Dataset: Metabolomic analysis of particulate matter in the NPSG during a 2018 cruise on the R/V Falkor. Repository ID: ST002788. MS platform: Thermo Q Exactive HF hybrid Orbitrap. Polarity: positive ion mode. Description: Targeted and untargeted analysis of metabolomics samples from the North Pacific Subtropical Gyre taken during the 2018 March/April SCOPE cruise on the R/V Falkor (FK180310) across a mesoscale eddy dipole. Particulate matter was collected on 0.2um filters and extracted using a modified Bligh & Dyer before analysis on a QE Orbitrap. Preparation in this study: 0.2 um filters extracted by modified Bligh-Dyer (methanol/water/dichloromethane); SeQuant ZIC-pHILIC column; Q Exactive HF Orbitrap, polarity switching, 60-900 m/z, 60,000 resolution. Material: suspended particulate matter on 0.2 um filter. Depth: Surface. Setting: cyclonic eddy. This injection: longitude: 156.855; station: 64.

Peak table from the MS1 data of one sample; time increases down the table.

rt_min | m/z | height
2.06 | 228.123 | 1.6e5
2.06 | 242.139 | 1.5e5
2.06 | 226.107 | 1.3e5
2.06 | 241.107 | 1.2e5
2.06 | 229.107 | 9.8e4
2.06 | 240.123 | 9.4e4
2.06 | 122.105 | 8.1e4
2.06 | 259.118 | 8.0e4
2.06 | 281.138 | 7.8e4
2.06 | 198.113 | 7.7e4
2.06 | 288.144 | 7.6e4
2.06 | 126.091 | 7.4e4
2.06 | 203.091 | 7.2e4
2.06 | 141.054 | 6.7e4
2.06 | 220.118 | 6.6e4
2.07 | 155.070 | 2.3e5
2.07 | 202.107 | 9.9e4
2.07 | 232.118 | 9.8e4
2.07 | 178.086 | 9.1e4
2.07 | 183.113 | 8.9e4
2.07 | 466.265 | 7.8e4
2.07 | 184.133 | 6.1e4
2.07 | 259.154 | 5.7e4
2.09 | 212.128 | 2.6e5
2.09 | 247.167 | 1.3e5
2.09 | 103.087 | 7.6e4
2.12 | 60.064 | 7.0e4
2.13 | 171.065 | 1.4e5
2.13 | 106.065 | 1.0e5
2.13 | 183.029 | 7.5e4
2.13 | 182.077 | 6.9e4
2.13 | 137.984 | 5.6e4
2.15 | 125.082 | 2.5e5
2.15 | 89.060 | 1.8e5
2.15 | 225.207 | 1.2e5
2.15 | 214.107 | 8.4e4
2.15 | 218.102 | 6.8e4
2.15 | 142.086 | 6.0e4
2.15 | 281.174 | 5.9e4
2.16 | 94.547 | 7.9e4
2.16 | 410.275 | 6.6e4
2.16 | 237.911 | 6.1e4
2.16 | 84.081 | 5.7e4
2.16 | 265.142 | 5.1e4
2.21 | 478.301 | 4.5e4
2.22 | 154.086 | 1.8e5
2.22 | 279.890 | 7.2e4
2.22 | 163.033 | 7.0e4
2.22 | 119.069 | 6.5e4
2.22 | 169.069 | 5.7e4
2.24 | 181.031 | 2.4e5
2.24 | 194.085 | 8.9e4
2.24 | 100.025 | 8.6e4
2.24 | 172.116 | 8.2e4
2.24 | 277.890 | 6.9e4
2.24 | 164.107 | 6.7e4
2.24 | 227.091 | 5.9e4
2.24 | 71.050 | 5.8e4
2.25 | 88.040 | 7.0e4
2.25 | 140.021 | 6.7e4
2.25 | 206.139 | 5.5e4
2.27 | 200.128 | 1.2e5
2.27 | 147.092 | 7.8e4
2.27 | 184.097 | 6.9e4
2.27 | 282.170 | 6.5e4
2.27 | 182.031 | 6.2e4
2.27 | 115.095 | 5.8e4
2.27 | 476.285 | 5.5e4
2.29 | 152.100 | 1.1e5
2.29 | 298.097 | 9.4e4
2.29 | 165.062 | 7.5e4
2.29 | 119.090 | 6.5e4
2.29 | 354.051 | 5.8e4
2.29 | 87.056 | 5.1e4
2.29 | 161.133 | 4.4e4
2.30 | 406.207 | 6.1e4
2.30 | 251.985 | 5.5e4
2.30 | 173.117 | 5.4e4
2.32 | 297.050 | 9.0e4
2.32 | 462.270 | 5.8e4
2.32 | 394.208 | 5.3e4
2.33 | 135.097 | 7.0e4
2.33 | 416.228 | 6.8e4
2.33 | 317.159 | 5.0e4
2.35 | 112.051 | 7.3e4
2.36 | 369.189 | 5.2e4
2.39 | 314.184 | 9.9e4
2.39 | 365.237 | 6.5e4
2.39 | 281.138 | 5.6e4
2.39 | 288.217 | 5.6e4
2.39 | 343.211 | 5.3e4
2.41 | 332.243 | 5.5e4
2.41 | 420.223 | 5.5e4
2.41 | 83.086 | 4.7e4
2.42 | 186.944 | 7.7e4
2.42 | 157.170 | 6.1e4
2.44 | 197.122 | 8.0e4
2.44 | 151.092 | 6.9e4
2.44 | 111.039 | 5.7e4
2.44 | 391.284 | 5.6e4
2.46 | 90.055 | 6.0e4
2.46 | 161.132 | 5.5e4
2.46 | 359.206 | 5.2e4
2.46 | 330.227 | 5.1e4
2.49 | 410.275 | 5.8e4
2.50 | 71.050 | 4.9e4
2.53 | 411.989 | 7.2e4
2.56 | 167.093 | 6.0e4
2.58 | 97.040 | 1.6e5
2.58 | 338.181 | 5.6e4
2.58 | 140.079 | 5.5e4
2.59 | 237.112 | 6.6e4
2.61 | 168.096 | 1.3e5
2.61 | 124.112 | 8.9e4
2.61 | 159.117 | 8.4e4
2.61 | 96.045 | 8.3e4
2.61 | 426.270 | 6.2e4
2.61 | 169.050 | 6.0e4
2.62 | 243.207 | 5.9e4
2.62 | 448.291 | 5.9e4
2.62 | 205.122 | 5.7e4
2.62 | 355.174 | 5.5e4
2.64 | 116.118 | 1.2e5
2.64 | 452.249 | 6.7e4
2.64 | 394.207 | 6.4e4
2.64 | 118.123 | 6.1e4
2.64 | 228.131 | 5.8e4
2.64 | 90.055 | 5.3e4
2.64 | 259.154 | 5.0e4
2.65 | 235.132 | 5.7e4
2.65 | 251.985 | 5.3e4
2.65 | 227.091 | 5.2e4
2.67 | 301.126 | 6.4e4
2.67 | 184.105 | 6.1e4
2.67 | 393.232 | 5.6e4
2.67 | 359.206 | 4.6e4
2.70 | 148.097 | 6.6e4
2.70 | 295.153 | 6.1e4
2.70 | 235.098 | 5.9e4
2.70 | 96.089 | 5.4e4
2.72 | 131.075 | 1.1e5
2.72 | 253.105 | 9.7e4
2.72 | 115.123 | 6.8e4
2.72 | 416.227 | 6.7e4
2.72 | 362.253 | 6.0e4
2.72 | 466.302 | 6.0e4
2.72 | 379.216 | 5.4e4
2.73 | 294.952 | 8.3e4
2.73 | 478.301 | 6.0e4
2.73 | 234.064 | 6.0e4
2.75 | 454.265 | 6.5e4
2.75 | 141.054 | 6.2e4
2.75 | 388.196 | 6.1e4
2.75 | 420.223 | 6.0e4
2.75 | 142.086 | 5.7e4
2.75 | 315.143 | 5.4e4
2.76 | 397.184 | 5.1e4
2.76 | 343.211 | 5.0e4
2.76 | 345.191 | 4.7e4
2.78 | 247.166 | 6.7e4
2.78 | 157.170 | 6.6e4
2.78 | 117.103 | 6.3e4
2.78 | 119.069 | 5.3e4
2.78 | 164.107 | 5.2e4
2.79 | 383.205 | 5.3e4
2.81 | 307.195 | 5.8e4
2.81 | 462.270 | 5.8e4
2.81 | 313.126 | 5.6e4
2.84 | 410.275 | 8.6e4
2.84 | 122.071 | 6.3e4
2.87 | 188.128 | 2.5e5
2.87 | 71.050 | 5.3e4
2.88 | 332.243 | 5.3e4
2.88 | 281.174 | 5.1e4
2.90 | 338.181 | 5.9e4
2.93 | 208.133 | 8.7e4
2.93 | 136.062 | 7.8e4
2.93 | 406.280 | 5.3e4
2.94 | 127.112 | 4.7e4
2.99 | 229.143 | 2.3e5
2.99 | 252.109 | 1.9e5
2.99 | 237.911 | 1.4e5
2.99 | 346.186 | 1.2e5
2.99 | 432.223 | 9.8e4
2.99 | 179.143 | 8.3e4
2.99 | 167.143 | 7.4e4
2.99 | 278.196 | 7.0e4
2.99 | 288.217 | 6.6e4
2.99 | 139.086 | 6.2e4
2.99 | 340.197 | 5.8e4
2.99 | 227.091 | 5.8e4
2.99 | 478.301 | 5.8e4
2.99 | 161.132 | 5.8e4
2.99 | 143.107 | 5.7e4
2.99 | 232.118 | 5.7e4
2.99 | 398.994 | 5.5e4
2.99 | 492.280 | 5.3e4
3.01 | 103.087 | 1.7e5
3.01 | 113.071 | 7.9e4
3.01 | 120.972 | 6.7e4
